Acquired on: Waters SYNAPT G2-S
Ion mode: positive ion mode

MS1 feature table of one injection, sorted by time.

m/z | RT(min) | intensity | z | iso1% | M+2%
154.977 | 1.56 | 4.1e2 | - | - | -
118.079 | 1.56 | 2.5e2 | - | - | -
162.930 | 1.56 | 1.9e2 | - | - | -
127.950 | 1.56 | 1.5e2 | - | - | -
202.925 | 1.56 | 8.0e1 | - | - | -
100.926 | 1.59 | 1.9e2 | - | - | -
172.128 | 1.59 | 1.6e2 | - | - | -
182.022 | 1.59 | 1.0e2 | - | - | -
229.138 | 1.62 | 2.9e2 | - | - | -
109.961 | 1.62 | 2.8e2 | - | - | -
141.979 | 1.62 | 1.7e2 | - | - | -
209.977 | 1.64 | 2.3e2 | - | - | -
96.965 | 1.64 | 2.3e2 | - | - | -
101.958 | 1.64 | 1.7e2 | - | - | -
285.239 | 1.64 | 1.7e2 | - | - | -
112.960 | 1.64 | 1.1e2 | - | - | -
103.949 | 1.64 | 9.8e1 | - | - | -
161.091 | 1.67 | 3.0e2 | - | - | -
195.908 | 1.67 | 3.0e2 | - | - | -
126.981 | 1.67 | 2.7e2 | - | - | -
268.912 | 1.67 | 2.2e2 | - | - | -
135.074 | 1.67 | 1.8e2 | - | - | -
191.913 | 1.72 | 1.8e2 | - | - | -
96.931 | 1.72 | 1.3e2 | - | - | -
179.103 | 1.72 | 1.2e2 | - | - | -
226.895 | 1.72 | 8.3e1 | - | - | -
192.154 | 1.75 | 4.5e2 | - | - | -
170.092 | 1.75 | 1.4e2 | - | - | -
179.061 | 1.75 | 1.3e2 | - | - | -
115.956 | 1.75 | 1.2e2 | - | - | -
173.073 | 1.77 | 2.8e2 | - | - | -
190.929 | 1.77 | 2.4e2 | - | - | -
209.926 | 1.77 | 2.3e2 | - | - | -
187.120 | 1.77 | 1.4e2 | - | - | -
178.905 | 1.77 | 9.9e1 | - | - | -
86.945 | 1.80 | 1.9e2 | - | - | -
219.053 | 1.80 | 1.9e2 | - | - | -
145.030 | 1.80 | 1.8e2 | - | - | -
130.001 | 1.80 | 1.6e2 | - | - | -
138.966 | 1.82 | 3.6e2 | - | - | -
197.124 | 1.82 | 2.9e2 | - | - | -
181.928 | 1.82 | 2.8e2 | - | - | -
272.880 | 1.82 | 1.5e2 | - | - | -
168.948 | 1.82 | 1.0e2 | - | - | -
301.076 | 1.84 | 4.3e2 | - | - | -
140.997 | 1.84 | 3.2e2 | - | - | -
174.144 | 1.84 | 2.2e2 | - | - | -
279.864 | 1.84 | 1.5e2 | - | - | -
413.275 | 1.86 | 3.4e2 | - | - | -
246.860 | 1.86 | 2.5e2 | - | - | -
214.139 | 1.86 | 1.6e2 | - | - | -
235.165 | 1.86 | 8.7e1 | - | - | -
201.882 | 1.86 | 8.5e1 | - | - | -
154.977 | 1.91 | 3.7e2 | - | - | -
101.957 | 1.91 | 1.8e2 | - | - | -
131.944 | 1.91 | 1.8e2 | - | - | -
201.144 | 1.91 | 1.0e2 | - | - | -
241.881 | 1.92 | 2.5e2 | - | - | -
367.265 | 1.92 | 1.3e2 | - | - | -
89.063 | 1.92 | 1.1e2 | - | - | -
127.973 | 1.94 | 4.4e2 | - | - | -
127.949 | 1.94 | 2.0e2 | - | - | -
135.075 | 1.94 | 1.8e2 | - | - | -
281.100 | 1.94 | 1.6e2 | - | - | -
105.947 | 1.94 | 1.3e2 | - | - | -
195.117 | 1.94 | 1.2e2 | - | - | -
133.920 | 1.96 | 2.7e2 | - | - | -
163.033 | 1.98 | 2.3e2 | - | - | -
118.079 | 1.98 | 2.2e2 | - | - | -
130.959 | 1.98 | 1.9e2 | - | - | -
168.951 | 1.98 | 1.8e2 | - | - | -
86.011 | 1.98 | 1.6e2 | - | - | -
214.135 | 1.98 | 1.0e2 | - | - | -
214.914 | 2.01 | 5.1e2 | - | - | -
268.910 | 2.01 | 2.6e2 | - | - | -
176.980 | 2.01 | 2.1e2 | - | - | -
179.102 | 2.01 | 1.4e2 | - | - | -
177.941 | 2.03 | 2.7e2 | - | - | -
230.887 | 2.05 | 5.0e2 | - | - | -
116.968 | 2.05 | 3.2e2 | - | - | -
141.977 | 2.05 | 3.1e2 | - | - | -
140.989 | 2.05 | 3.0e2 | - | - | -
126.980 | 2.05 | 2.9e2 | - | - | -
160.960 | 2.05 | 1.9e2 | - | - | -
154.986 | 2.05 | 1.0e2 | - | - | -
170.974 | 2.07 | 5.1e2 | - | - | -
122.053 | 2.07 | 2.3e2 | - | - | -
296.903 | 2.07 | 1.6e2 | - | - | -
293.107 | 2.07 | 1.5e2 | - | - | -
95.967 | 2.09 | 4.2e2 | - | - | -
202.890 | 2.09 | 1.6e2 | - | - | -
122.964 | 2.09 | 1.3e2 | - | - | -
192.935 | 2.13 | 3.5e2 | - | - | -
172.971 | 2.13 | 2.9e2 | - | - | -
285.298 | 2.13 | 2.4e2 | - | - | -
312.325 | 2.13 | 1.7e2 | - | - | -
192.156 | 2.15 | 4.1e2 | - | - | -
197.123 | 2.15 | 2.5e2 | - | - | -
116.022 | 2.15 | 2.4e2 | - | - | -
152.973 | 2.15 | 1.7e2 | - | - | -
178.905 | 2.15 | 1.4e2 | - | - | -
102.947 | 2.17 | 2.1e2 | - | - | -
109.962 | 2.17 | 1.9e2 | - | - | -
91.046 | 2.17 | 1.6e2 | - | - | -
209.926 | 2.19 | 4.2e2 | - | - | -
171.146 | 2.19 | 3.9e2 | - | - | -
214.912 | 2.19 | 3.5e2 | - | - | -
114.958 | 2.19 | 3.3e2 | - | - | -
130.001 | 2.19 | 2.0e2 | - | - | -
154.983 | 2.21 | 3.5e2 | - | - | -
170.091 | 2.21 | 2.8e2 | - | - | -
112.961 | 2.21 | 1.4e2 | - | - | -
429.250 | 2.23 | 2.5e2 | - | - | -
172.127 | 2.23 | 2.1e2 | - | - | -
114.964 | 2.23 | 2.0e2 | - | - | -
184.881 | 2.23 | 1.7e2 | - | - | -
92.993 | 2.23 | 1.5e2 | - | - | -
182.956 | 2.25 | 3.9e2 | - | - | -
98.963 | 2.25 | 3.1e2 | - | - | -
138.958 | 2.25 | 2.5e2 | - | - | -
201.885 | 2.25 | 1.6e2 | - | - | -
219.049 | 2.25 | 1.4e2 | - | - | -
232.948 | 2.25 | 1.4e2 | - | - | -
172.972 | 2.25 | 1.3e2 | - | - | -
130.960 | 2.25 | 9.7e1 | - | - | -
223.903 | 2.27 | 3.0e2 | - | - | -
176.978 | 2.27 | 2.7e2 | - | - | -
107.955 | 2.27 | 8.7e1 | - | - | -
183.108 | 2.29 | 3.7e2 | - | - | -
102.006 | 2.29 | 3.1e2 | - | - | -
138.982 | 2.29 | 1.4e2 | - | - | -
218.865 | 2.29 | 1.3e2 | - | - | -
187.120 | 2.29 | 1.3e2 | - | - | -
293.107 | 2.29 | 1.1e2 | - | - | -
136.922 | 2.36 | 3.1e2 | - | - | -
156.957 | 2.36 | 2.8e2 | - | - | -
160.958 | 2.36 | 1.4e2 | - | - | -
280.868 | 2.36 | 1.2e2 | - | - | -
161.090 | 2.38 | 3.6e2 | - | - | -
219.932 | 2.38 | 3.5e2 | - | - | -
140.062 | 2.38 | 2.0e2 | - | - | -
285.295 | 2.38 | 1.7e2 | - | - | -
384.268 | 2.38 | 8.2e1 | - | - | -
149.017 | 2.40 | 3.8e2 | - | - | -
99.962 | 2.40 | 2.6e2 | - | - | -
190.933 | 2.40 | 1.1e2 | - | - | -
135.074 | 2.40 | 1.1e2 | - | - | -
312.328 | 2.42 | 2.7e2 | - | - | -
98.966 | 2.42 | 2.5e2 | - | - | -
258.884 | 2.42 | 2.0e2 | - | - | -
261.904 | 2.42 | 1.6e2 | - | - | -
199.147 | 2.42 | 1.5e2 | - | - | -
131.943 | 2.42 | 1.1e2 | - | - | -
161.007 | 2.44 | 3.2e2 | - | - | -
78.977 | 2.44 | 1.9e2 | - | - | -
92.993 | 2.44 | 1.7e2 | - | - | -
368.272 | 2.44 | 1.5e2 | - | - | -
184.988 | 2.45 | 4.4e2 | - | - | -
141.930 | 2.45 | 1.5e2 | - | - | -
191.913 | 2.45 | 1.1e2 | - | - | -
143.953 | 2.47 | 1.7e2 | - | - | -
112.964 | 2.47 | 1.5e2 | - | - | -
272.877 | 2.47 | 1.4e2 | - | - | -
213.884 | 2.47 | 1.0e2 | - | - | -
230.887 | 2.49 | 5.2e2 | - | - | -
124.950 | 2.49 | 2.2e2 | - | - | -
236.935 | 2.49 | 1.4e2 | - | - | -
137.958 | 2.53 | 5.1e2 | - | - | -
140.956 | 2.53 | 2.3e2 | - | - | -
241.880 | 2.53 | 2.0e2 | - | - | -
193.920 | 2.53 | 1.8e2 | - | - | -
209.976 | 2.53 | 1.6e2 | - | - | -
93.967 | 2.53 | 1.6e2 | - | - | -
98.977 | 2.53 | 7.5e1 | - | - | -
125.979 | 2.55 | 3.5e2 | - | - | -
136.926 | 2.55 | 3.1e2 | - | - | -
230.884 | 2.57 | 3.7e2 | - | - | -
209.922 | 2.57 | 3.2e2 | - | - | -
120.005 | 2.57 | 2.6e2 | - | - | -
199.177 | 2.57 | 2.6e2 | - | - | -
413.274 | 2.57 | 1.8e2 | - | - | -
157.997 | 2.57 | 1.5e2 | - | - | -
250.952 | 2.57 | 8.4e1 | - | - | -
172.970 | 2.57 | 8.3e1 | - | - | -
114.999 | 2.59 | 1.2e2 | - | - | -
134.935 | 2.61 | 4.6e2 | - | - | -
142.957 | 2.61 | 3.5e2 | - | - | -
126.965 | 2.61 | 3.0e2 | - | - | -
112.950 | 2.61 | 1.7e2 | - | - | -
114.964 | 2.61 | 1.6e2 | - | - | -
202.890 | 2.61 | 9.7e1 | - | - | -
156.037 | 2.62 | 3.7e2 | - | - | -
162.107 | 2.62 | 3.6e2 | - | - | -
149.017 | 2.62 | 3.4e2 | - | - | -
192.943 | 2.62 | 2.5e2 | - | - | -
133.922 | 2.62 | 2.0e2 | - | - | -
92.959 | 2.62 | 1.4e2 | - | - | -
223.903 | 2.62 | 1.3e2 | - | - | -
201.883 | 2.64 | 1.4e2 | - | - | -
181.116 | 2.64 | 1.0e2 | - | - | -
